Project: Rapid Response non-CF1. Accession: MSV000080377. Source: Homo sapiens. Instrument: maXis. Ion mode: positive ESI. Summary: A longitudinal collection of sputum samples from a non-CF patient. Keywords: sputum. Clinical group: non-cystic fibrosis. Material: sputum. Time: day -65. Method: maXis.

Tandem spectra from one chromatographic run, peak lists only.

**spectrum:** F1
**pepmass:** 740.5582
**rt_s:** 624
mz	Rel. Int. (%)
81.0698	9
99.0503	10
105.1072	8
111.1173	9
145.0893	8
146.9787	8
164.0033	8
184.0717	100
185.0763	14
188.1080	9
202.1282	8
229.1846	8
313.2704	12
537.4905	9
600.5054	11
666.4827	11
681.4783	13
740.5637	66

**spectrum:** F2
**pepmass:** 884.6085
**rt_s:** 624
mz	Rel. Int. (%)
184.0713	9
217.1440	7
224.0615	8
284.9993	9
305.9815	13
306.9860	14
308.0802	8
336.9814	8
414.7075	8
519.4935	8
575.4756	8
656.0577	9
671.2204	7
796.5206	8
816.5853	12
880.4747	9
881.9069	7
884.6092	100

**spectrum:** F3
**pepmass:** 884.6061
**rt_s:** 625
mz	Rel. Int. (%)
115.0703	6
145.1237	6
184.0715	9
305.9821	9
310.2808	5
321.0915	6
325.0826	5
367.9337	5
504.2831	5
666.4901	7
690.3005	5
777.0523	7
787.7111	6
816.5901	5
880.4545	7
881.5756	7
882.4493	7
884.6069	100

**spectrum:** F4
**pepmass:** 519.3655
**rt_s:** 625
mz	Rel. Int. (%)
107.0480	5
153.0518	6
191.0363	5
200.1489	5
207.1698	6
251.0441	5
279.0888	5
295.1171	14
399.3637	6
406.0173	6
407.2402	34
408.2422	11
409.2400	6
419.2451	6
462.8059	6
463.3042	5
473.2429	5
519.3654	100

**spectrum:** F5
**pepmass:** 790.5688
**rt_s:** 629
mz	Rel. Int. (%)
99.0801	6
184.0723	100
186.0785	8
542.4957	6
599.5073	7
605.5626	6
651.5320	6
653.5574	7
666.4859	9
725.5540	10
726.5100	8
726.5543	10
729.4926	10
731.5010	8
732.5013	11
733.4965	6
786.5180	7
788.5378	6

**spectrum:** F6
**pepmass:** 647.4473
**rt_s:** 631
mz	Rel. Int. (%)
85.1047	17
98.9810	13
117.0898	17
160.1267	13
182.0514	14
209.0911	12
254.0719	16
269.2540	11
326.2698	11
346.3133	11
423.1968	12
517.3085	12
534.3337	13
535.3235	28
536.3196	18
588.5666	11
633.3948	12
647.4462	100

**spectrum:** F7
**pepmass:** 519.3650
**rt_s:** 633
mz	Rel. Int. (%)
181.0594	7
182.0451	9
183.0630	10
184.0299	9
199.0594	7
247.2338	11
285.1927	9
385.1756	7
401.3290	8
407.2370	21
408.2408	7
413.6678	8
431.4085	10
442.8127	8
473.3689	10
517.3295	8
517.3651	8
519.3650	100

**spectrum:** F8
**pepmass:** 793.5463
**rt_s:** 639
mz	Rel. Int. (%)
160.0818	13
184.0739	100
185.0734	16
253.2874	11
339.2900	15
455.2176	12
604.5236	11
612.5096	11
650.5811	11
651.5400	18
725.5568	35
725.6119	18
726.5649	32
731.4919	17
732.5437	11
790.5321	26
790.5754	15
791.5789	19

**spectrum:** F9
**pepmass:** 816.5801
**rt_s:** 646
mz	Rel. Int. (%)
87.0493	14
125.0001	13
184.0741	100
195.0034	18
229.1456	14
277.0738	12
323.1106	14
382.2048	12
397.1864	20
427.3106	16
631.5220	17
633.5226	17
755.4819	16
755.5393	20
758.5068	16
813.5660	14
814.5589	31
816.5710	32

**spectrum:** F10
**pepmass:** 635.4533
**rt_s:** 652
mz	Rel. Int. (%)
87.0398	18
101.0690	15
112.0879	21
135.0073	22
143.0793	14
191.1251	18
242.0886	20
249.1479	15
262.2526	14
283.2621	16
311.2996	24
409.1814	16
514.1761	16
521.3091	26
523.3147	21
524.3351	18
633.4359	83
635.4532	100

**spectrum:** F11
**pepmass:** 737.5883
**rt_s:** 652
mz	Rel. Int. (%)
146.1246	13
163.0765	17
181.0653	17
184.0731	100
184.1022	13
185.0757	23
186.0775	15
235.0617	14
253.0696	18
279.0866	12
314.2867	12
361.2625	15
599.4982	12
733.4843	12
734.4992	13
734.5710	22
735.5007	28
735.5835	13

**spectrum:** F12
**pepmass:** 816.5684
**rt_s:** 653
mz	Rel. Int. (%)
146.9822	46
184.0726	100
236.1003	25
281.1051	34
304.3501	23
305.1064	33
323.1129	59
342.3154	24
361.1593	27
363.3083	32
379.2010	28
387.1520	24
631.5211	27
756.5709	31
757.5118	36
759.5665	31
814.5649	33
816.5642	67

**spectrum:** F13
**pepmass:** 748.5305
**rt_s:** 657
mz	Rel. Int. (%)
101.0748	13
133.0982	15
145.1049	17
184.0728	100
185.0799	26
201.1631	13
215.1658	15
266.2818	13
313.2187	13
385.2704	15
387.2910	16
569.4648	14
578.5086	14
611.5733	13
688.5220	13
705.4856	28
708.5229	13
748.5318	48

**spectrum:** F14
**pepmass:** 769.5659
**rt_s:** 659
mz	Rel. Int. (%)
135.1125	8
157.1230	9
164.0057	12
184.0739	100
185.9929	10
263.2572	8
307.1761	8
437.3375	8
463.2514	8
560.4351	8
585.4710	17
605.5530	8
623.5590	8
625.5309	8
627.5361	10
629.5504	10
666.4810	12
766.5737	15

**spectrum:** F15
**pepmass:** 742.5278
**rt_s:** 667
mz	Rel. Int. (%)
124.0856	11
146.9803	12
164.0038	15
181.0620	11
184.0726	100
185.0792	16
223.0972	13
251.0925	73
269.1042	36
289.1280	11
299.1395	10
308.1479	32
423.3378	12
559.4658	15
599.5074	11
630.3975	14
740.5580	13
742.5220	37

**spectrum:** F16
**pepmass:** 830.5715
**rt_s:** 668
mz	Rel. Int. (%)
86.0950	13
105.0297	13
184.0711	33
208.1323	16
287.2101	17
295.1174	18
333.1605	13
334.1651	16
335.1704	19
352.1681	35
358.0416	13
420.9319	13
768.5312	17
770.4864	13
773.4850	16
773.5247	19
828.5619	36
830.5767	100

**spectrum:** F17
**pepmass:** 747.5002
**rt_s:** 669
mz	Rel. Int. (%)
109.1001	8
111.1214	8
164.0065	11
184.0727	44
185.0791	8
195.0020	10
205.0833	8
251.0907	41
252.0993	11
269.0978	17
385.2747	10
386.2734	9
463.2165	8
635.3733	8
704.4633	12
744.5374	19
745.5433	20
747.4981	100

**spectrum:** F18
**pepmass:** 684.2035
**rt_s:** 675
mz	Rel. Int. (%)
149.0432	29
167.0566	17
221.0852	40
223.0581	38
225.0422	48
226.0496	17
239.0956	34
285.0090	35
299.0576	33
341.0205	36
355.0681	41
356.0661	30
359.0274	73
360.0302	24
361.0235	19
429.0905	100
430.0894	27
431.0866	32

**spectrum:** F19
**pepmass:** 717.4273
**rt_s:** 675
mz	Rel. Int. (%)
117.0897	11
137.1332	12
151.1145	16
184.0735	95
195.0034	12
221.2259	12
240.1278	15
243.1383	12
285.2933	11
476.2996	12
497.2787	100
498.2837	22
577.5170	14
578.5383	11
593.3757	11
648.4628	14
715.5204	12
717.4221	16

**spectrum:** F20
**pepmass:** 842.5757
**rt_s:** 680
mz	Rel. Int. (%)
87.0395	15
119.0926	15
184.0722	23
203.1214	13
293.7287	13
346.1658	25
347.1693	27
364.1804	22
463.2556	13
464.2359	15
509.2501	14
725.5507	18
780.5552	14
781.5125	14
781.5555	15
782.5607	30
783.5360	21
842.5764	100

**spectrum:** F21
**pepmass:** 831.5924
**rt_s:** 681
mz	Rel. Int. (%)
101.0667	23
146.9782	27
161.0919	24
184.0716	47
261.0621	21
263.0927	22
295.1124	29
308.0777	20
325.1010	20
349.1534	23
351.2195	22
645.4863	41
646.4985	20
769.4724	44
770.4859	26
828.5551	62
829.5681	20
831.5940	100

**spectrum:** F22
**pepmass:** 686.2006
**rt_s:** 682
mz	Rel. Int. (%)
149.0393	30
167.0564	28
221.0843	38
225.0429	26
239.0960	43
241.0949	24
285.0059	25
286.0076	21
299.0609	20
341.0174	29
355.0727	36
356.0640	24
359.0284	53
360.0293	34
361.0254	23
429.0858	100
430.0905	36
489.0525	20

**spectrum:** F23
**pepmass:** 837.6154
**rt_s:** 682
mz	Rel. Int. (%)
87.0390	15
233.1737	14
273.1464	14
282.1488	15
295.1173	15
328.1512	19
330.1556	16
346.1646	74
347.1655	39
364.1765	100
365.1774	24
416.2263	14
476.2955	41
721.4825	28
768.5850	28
780.5503	32
834.5536	16
835.5570	15

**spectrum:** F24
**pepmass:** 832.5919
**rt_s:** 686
mz	Rel. Int. (%)
77.0403	35
101.0747	32
147.9805	54
177.1675	29
184.0727	100
191.1164	31
195.1247	30
489.3617	29
649.5227	29
661.4507	33
719.4606	38
727.8813	32
768.6060	42
769.5912	41
773.5203	51
829.5512	29
830.5738	40
832.5967	88

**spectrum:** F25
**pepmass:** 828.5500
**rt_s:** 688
mz	Rel. Int. (%)
62.9226	26
101.0717	30
104.1007	27
184.0720	64
219.0727	29
240.8830	34
261.0779	30
263.0894	44
305.9770	46
307.0861	44
325.0948	100
381.1506	45
388.2444	27
649.5229	31
661.4721	38
768.5886	45
769.5935	31
826.5424	29

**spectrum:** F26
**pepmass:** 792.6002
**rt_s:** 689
mz	Rel. Int. (%)
87.0473	18
97.0622	20
146.9794	43
153.0872	19
154.1047	26
157.1200	22
184.0726	100
185.0802	36
366.9773	21
542.4839	20
649.5193	23
666.4799	30
667.4924	34
668.7347	22
725.5751	33
731.5001	29
790.5724	22
792.5962	31

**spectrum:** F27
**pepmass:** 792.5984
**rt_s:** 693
mz	Rel. Int. (%)
80.9464	18
84.9345	14
146.9770	17
167.9762	14
184.0717	100
195.0008	28
339.2921	20
542.4987	16
576.0104	18
628.5531	15
637.5707	15
666.4852	22
667.4822	23
725.5546	27
726.5613	19
731.4887	14
733.5069	17
790.5754	19

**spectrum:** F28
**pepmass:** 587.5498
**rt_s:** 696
mz	Rel. Int. (%)
138.1059	8
163.0508	7
174.0775	8
190.0188	7
220.0009	9
230.1520	7
283.2660	9
315.2207	11
319.1469	7
351.0954	9
369.3812	6
371.3130	7
443.1103	8
449.2406	7
527.5447	7
545.3851	7
585.5899	9
587.5499	100

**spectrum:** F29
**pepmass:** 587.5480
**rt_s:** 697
mz	Rel. Int. (%)
87.0413	9
160.0313	7
177.0931	7
216.9214	8
226.9514	8
283.2823	8
290.1689	8
293.0611	6
298.0471	7
312.9830	6
422.4221	7
508.4927	9
546.4803	8
560.8959	6
584.3840	6
585.4946	6
585.5967	6
587.5481	100

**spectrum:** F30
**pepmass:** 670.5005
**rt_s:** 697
mz	Rel. Int. (%)
87.0432	9
101.0726	10
158.9594	9
177.0843	9
185.9955	13
277.1265	12
309.2000	10
309.2769	8
311.2898	10
312.2990	8
389.1101	8
429.2520	11
446.2539	11
505.1319	9
558.3795	22
559.3842	23
651.4680	8
670.5030	100

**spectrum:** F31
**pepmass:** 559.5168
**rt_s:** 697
mz	Rel. Int. (%)
110.0678	11
133.0805	13
135.0070	13
137.0075	11
137.1332	14
154.0850	11
176.0603	12
182.0155	11
191.0311	14
216.9230	12
218.9286	11
230.1304	15
295.1509	11
500.2561	12
504.4486	11
515.3373	19
557.7368	15
559.5139	100

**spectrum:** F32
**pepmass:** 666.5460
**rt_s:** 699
mz	Rel. Int. (%)
121.0632	15
137.8204	16
174.1270	25
175.1077	16
175.1234	16
184.0741	23
202.1230	16
204.1377	84
228.1949	15
248.1220	15
266.1379	17
276.1205	100
277.1245	15
283.2653	23
294.1375	22
558.3725	23
663.3964	15
663.4734	17

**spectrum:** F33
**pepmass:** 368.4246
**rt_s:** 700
mz	Rel. Int. (%)
101.0564	12
172.0891	8
172.1725	8
227.1301	11
234.8886	10
238.1106	10
245.1121	6
300.1433	11
310.3501	13
313.1650	7
324.3244	15
348.2094	8
366.4512	7
368.4230	100

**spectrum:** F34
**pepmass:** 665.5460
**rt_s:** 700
mz	Rel. Int. (%)
87.0448	16
121.0684	17
134.1095	13
147.1130	22
156.1047	13
174.1265	15
177.1323	14
202.1205	17
204.1369	86
248.1232	12
271.2437	13
276.1206	100
294.1367	33
311.2964	16
446.2520	18
495.2875	13
663.4290	12
663.5237	14

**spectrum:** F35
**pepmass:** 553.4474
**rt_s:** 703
mz	Rel. Int. (%)
87.0426	12
109.0632	7
176.0632	8
181.0475	26
182.0518	9
199.0596	9
207.1760	7
248.9059	8
296.3393	7
297.3410	12
298.3477	8
299.3084	8
427.2616	8
473.4559	7
517.5026	7
550.6282	100
551.6312	74
551.7448	8

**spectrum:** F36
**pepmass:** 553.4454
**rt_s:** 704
mz	Rel. Int. (%)
89.0558	8
109.0607	11
137.0574	10
141.0955	10
146.9639	9
157.1001	12
162.0595	11
169.9501	10
181.0520	30
198.9752	8
249.1564	9
298.3443	14
361.4161	10
539.2088	9
549.9656	12
550.6287	70
550.7590	10
551.6314	100

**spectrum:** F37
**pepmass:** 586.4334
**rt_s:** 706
mz	Rel. Int. (%)
103.0405	20
104.0053	22
123.0843	24
193.0830	23
195.9719	19
242.2915	22
247.1644	28
265.1805	21
286.1630	20
334.7258	21
362.1873	22
418.2465	35
474.3103	100
475.3141	31
476.3129	26
530.3810	25
531.3780	34
568.2727	21

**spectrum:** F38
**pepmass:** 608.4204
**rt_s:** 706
mz	Rel. Int. (%)
87.0393	10
102.0963	12
133.0843	9
176.1339	9
190.8631	9
200.1205	10
203.1253	10
207.1267	11
273.6951	11
283.3149	9
352.9665	9
364.2289	9
464.5219	10
485.3185	9
541.1531	10
591.3522	10
606.4785	11
608.4160	100

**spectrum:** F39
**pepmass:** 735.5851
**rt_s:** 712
mz	Rel. Int. (%)
164.0040	7
184.0732	100
185.0815	13
228.0366	9
270.1557	7
287.9421	7
362.2787	8
366.2396	8
382.2582	7
391.2583	28
393.2583	13
409.2704	21
433.3725	7
521.3881	24
522.3961	9
651.5455	7
669.5249	8
733.5595	12

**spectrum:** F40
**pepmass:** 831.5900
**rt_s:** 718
mz	Rel. Int. (%)
86.1126	12
152.1072	13
159.9205	13
184.0738	56
233.0220	14
249.0839	13
252.0922	13
265.0934	12
267.0911	13
279.0918	14
313.1161	16
328.0999	14
397.2131	17
419.2529	16
645.4708	13
771.4861	15
828.5455	14
831.5940	100

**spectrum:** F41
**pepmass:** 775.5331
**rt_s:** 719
mz	Rel. Int. (%)
120.9645	17
121.0966	15
146.9783	22
184.0711	42
212.0450	16
221.0808	28
239.0814	19
258.1088	15
261.1678	15
267.0860	24
285.0956	17
385.2686	25
542.4769	15
595.4882	18
597.4805	18
719.4492	17
773.5236	20
775.5276	100

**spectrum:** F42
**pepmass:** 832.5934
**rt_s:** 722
mz	Rel. Int. (%)
101.0866	20
146.9891	33
177.1143	26
184.0710	33
239.0877	20
290.0640	21
290.1509	21
295.1406	22
402.1933	21
625.5157	37
649.5195	34
650.5363	23
721.4863	23
764.5306	21
774.5059	39
799.5723	23
829.5864	36
832.5892	100

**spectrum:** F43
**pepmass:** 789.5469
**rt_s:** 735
mz	Rel. Int. (%)
116.0513	10
117.9262	10
119.9990	9
125.0087	9
146.9801	15
164.0091	10
184.0720	52
237.1004	11
251.0839	10
279.0873	17
291.2166	9
369.8548	11
441.2248	11
725.5472	19
734.5156	16
741.3504	12
786.5846	24
789.5504	100

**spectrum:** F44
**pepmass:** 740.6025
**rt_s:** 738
mz	Rel. Int. (%)
88.0570	16
114.9425	17
117.0880	17
143.0694	18
156.8313	20
172.0271	17
184.0726	52
195.0021	16
221.0433	30
237.2258	15
239.0549	100
240.0587	26
257.0625	29
258.0672	21
369.1758	24
528.9879	16
601.5283	21
681.4836	16

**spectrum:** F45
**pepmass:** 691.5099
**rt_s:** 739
mz	Rel. Int. (%)
136.0068	10
168.0356	11
184.0733	17
185.0726	11
227.1971	10
237.1404	11
241.0735	13
243.0729	11
295.2164	10
413.2764	10
421.0350	10
467.2568	13
474.3736	11
511.9377	11
578.3748	10
629.4509	10
689.4849	23
691.5105	100

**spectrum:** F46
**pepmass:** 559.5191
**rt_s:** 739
mz	Rel. Int. (%)
87.0434	12
101.0715	22
124.0836	14
133.0831	12
146.9836	11
158.9635	20
202.1059	14
226.9605	16
273.2425	18
327.3346	14
352.9417	11
390.0996	11
498.7067	11
515.3259	12
517.0507	15
527.3942	11
556.7478	13
559.5127	100

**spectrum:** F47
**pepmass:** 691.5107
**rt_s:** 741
mz	Rel. Int. (%)
151.0748	10
157.0779	11
184.0704	35
223.9694	11
226.9508	12
242.0788	10
479.4695	13
502.3351	11
529.3950	11
577.3706	16
577.4710	14
579.3939	22
579.4360	14
647.3097	12
688.7020	12
689.4926	17
689.6019	12
691.5081	100

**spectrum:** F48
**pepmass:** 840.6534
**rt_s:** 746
mz	Rel. Int. (%)
162.9598	17
235.1023	30
279.0862	100
280.0863	14
297.1006	66
297.1601	14
307.0761	15
336.1428	34
354.1585	14
387.3022	14
409.2286	27
410.2260	15
417.2389	17
539.3588	17
725.5361	17
761.5763	15
780.5519	19
785.5872	18

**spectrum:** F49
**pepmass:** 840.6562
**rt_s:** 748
mz	Rel. Int. (%)
169.0833	7
184.0763	7
189.0940	7
217.0827	7
220.9276	7
235.0936	24
279.0865	62
280.0905	24
290.1444	7
297.0957	100
299.1029	10
336.1429	8
337.1479	7
409.2224	15
666.4913	8
721.4907	7
780.5496	9
781.5507	10

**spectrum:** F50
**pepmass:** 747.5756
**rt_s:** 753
mz	Rel. Int. (%)
95.0868	9
119.0864	10
121.0981	9
149.1365	8
165.1111	9
167.9766	9
184.0751	100
185.0767	12
213.1096	9
226.9473	10
334.2477	8
364.2611	8
390.2644	8
607.4885	8
703.4798	22
704.4778	13
745.5678	18
747.5768	60

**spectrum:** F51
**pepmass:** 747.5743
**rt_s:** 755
mz	Rel. Int. (%)
91.0558	11
120.9670	20
147.1163	13
164.0122	24
177.0024	13
184.0736	74
185.0752	24
267.1262	11
361.2750	14
371.2062	11
635.4485	16
703.4631	14
704.4736	11
706.4849	12
744.5052	12
745.4872	11
745.5636	34
747.5773	100

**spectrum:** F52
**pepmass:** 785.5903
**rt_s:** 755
mz	Rel. Int. (%)
88.0460	6
139.1499	6
146.9825	12
159.0777	7
184.0726	100
233.0806	7
235.0992	11
251.0949	12
261.0768	12
279.0865	45
280.0895	9
297.1003	38
298.1015	14
353.1581	14
409.2280	6
465.2780	7
599.4810	9
785.5806	7

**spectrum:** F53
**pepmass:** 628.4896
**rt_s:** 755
mz	Rel. Int. (%)
88.0497	13
90.9761	10
124.0860	10
166.0574	13
176.0635	14
184.8889	14
196.8672	11
203.1304	10
216.9309	13
270.9802	10
560.2011	12
560.5007	100
560.5823	13
561.5107	55
562.5214	12
585.5156	10
625.3636	10
626.3262	11

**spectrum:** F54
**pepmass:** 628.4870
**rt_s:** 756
mz	Rel. Int. (%)
90.9758	12
124.0899	12
134.9998	15
169.1967	10
189.1261	10
270.2402	10
283.2720	9
296.0324	9
363.1564	10
364.7757	10
401.1891	12
557.5251	11
560.5023	100
561.5001	55
562.5022	34
563.5162	15
625.3247	10
626.5151	12

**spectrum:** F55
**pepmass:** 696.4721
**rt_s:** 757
mz	Rel. Int. (%)
133.0798	11
176.0665	11
197.0749	13
200.8517	14
207.0688	13
233.0273	11
236.0625	12
253.0656	18
291.9854	11
341.2039	11
352.8981	11
358.0213	11
384.0780	12
439.4535	11
500.3915	11
560.4967	100
561.5012	33
562.5001	16

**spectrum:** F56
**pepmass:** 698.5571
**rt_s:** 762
mz	Rel. Int. (%)
119.0104	11
163.0765	21
181.0489	40
181.0856	20
184.0716	27
191.0689	16
200.9744	11
209.0795	18
210.0793	13
235.0595	42
253.0710	100
253.1028	10
254.0758	17
309.1356	27
327.1402	15
399.2675	11
560.5015	37
591.3852	20

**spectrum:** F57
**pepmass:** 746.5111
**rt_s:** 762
mz	Rel. Int. (%)
65.9304	11
109.0984	11
122.9371	13
164.0088	11
169.0521	13
184.0735	100
195.0064	11
234.1776	11
241.0699	13
281.2492	11
364.2609	11
560.5006	16
603.5408	12
605.4889	15
635.4710	11
704.4702	23
744.5779	13
746.5077	48

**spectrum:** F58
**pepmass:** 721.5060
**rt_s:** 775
mz	Rel. Int. (%)
87.0431	16
91.0478	13
111.0774	16
117.0985	18
146.9831	15
167.1447	13
184.0726	59
218.9196	16
339.2839	13
361.2704	45
364.2617	12
539.6055	12
576.5245	12
627.5205	12
664.5259	12
666.4750	19
685.4361	100
721.4955	13

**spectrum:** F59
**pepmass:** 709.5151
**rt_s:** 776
mz	Rel. Int. (%)
136.0041	14
141.0859	13
184.0722	27
185.1667	13
221.1311	16
304.6897	14
488.9737	14
495.2640	53
496.2665	28
551.3292	76
552.3328	53
553.3237	13
607.3906	85
608.3916	29
663.4534	100
664.4545	39
665.4537	23
707.4478	18

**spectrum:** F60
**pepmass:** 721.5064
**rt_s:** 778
mz	Rel. Int. (%)
175.1304	6
184.0722	36
219.2050	6
241.0742	5
274.3305	6
279.2726	5
279.2980	6
361.2732	6
364.2596	7
495.2626	6
542.4938	7
551.3307	6
607.3873	7
608.3890	9
663.4573	6
666.4795	14
685.4344	100
686.4409	5

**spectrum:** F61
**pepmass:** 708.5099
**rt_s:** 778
mz	Rel. Int. (%)
184.0718	57
217.1145	11
369.0976	10
439.2017	15
492.5407	10
495.2630	57
496.2680	17
551.3297	100
552.3331	27
553.3341	14
607.3909	91
608.3940	46
609.3924	24
611.4315	9
663.4561	85
664.4562	71
665.4572	20
705.5170	9

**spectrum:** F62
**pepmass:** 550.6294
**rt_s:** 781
mz	Rel. Int. (%)
83.0871	5
184.9971	5
200.1525	4
217.1154	5
237.1499	5
240.0331	4
247.2845	5
252.2324	5
253.1013	4
256.9073	4
289.8416	4
289.9736	4
296.3210	4
298.3605	6
391.0941	4
421.2396	4
460.3522	5
550.6304	100

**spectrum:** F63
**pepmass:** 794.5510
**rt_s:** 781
mz	Rel. Int. (%)
128.0117	17
129.0988	21
130.0971	50
130.1583	25
132.1011	23
134.0726	24
184.0735	100
551.3372	27
607.3929	55
608.3892	16
609.5270	16
663.4561	35
664.4597	26
666.4811	21
725.5533	36
726.5726	20
733.5205	34
734.5084	21

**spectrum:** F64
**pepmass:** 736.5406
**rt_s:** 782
mz	Rel. Int. (%)
175.1390	11
178.0951	11
184.0736	100
185.0757	22
186.1209	12
198.9787	12
226.9496	13
253.2563	11
261.1656	14
325.9052	12
341.1957	12
408.3053	11
413.2568	12
544.1194	11
551.3315	21
552.3611	13
673.0108	12
696.4537	11

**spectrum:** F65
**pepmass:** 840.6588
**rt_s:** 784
mz	Rel. Int. (%)
174.1091	12
175.0967	17
178.1004	20
178.1253	15
180.0833	16
184.0464	12
239.1006	14
261.2039	12
279.0868	69
280.0908	16
296.9883	13
297.0958	100
298.1003	45
409.2311	24
521.3506	14
721.4734	12
780.5692	21
838.4825	21

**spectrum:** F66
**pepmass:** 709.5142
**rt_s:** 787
mz	Rel. Int. (%)
125.0194	15
137.1562	14
158.9641	13
167.0521	12
184.0719	100
185.0746	23
291.2127	13
458.2666	13
496.2652	24
551.3301	58
551.3789	23
552.3306	24
607.3834	27
608.3914	36
609.4061	13
663.4548	31
664.4770	13
665.4530	19

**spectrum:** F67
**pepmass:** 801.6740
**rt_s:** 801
mz	Rel. Int. (%)
86.0980	14
103.0366	13
119.0794	12
125.0017	13
184.0714	100
186.0740	12
226.9508	12
326.2771	16
413.9261	11
448.8813	13
478.3680	13
521.2580	18
551.4774	11
563.4830	13
613.4976	13
659.6069	17
661.6140	14
747.4775	13
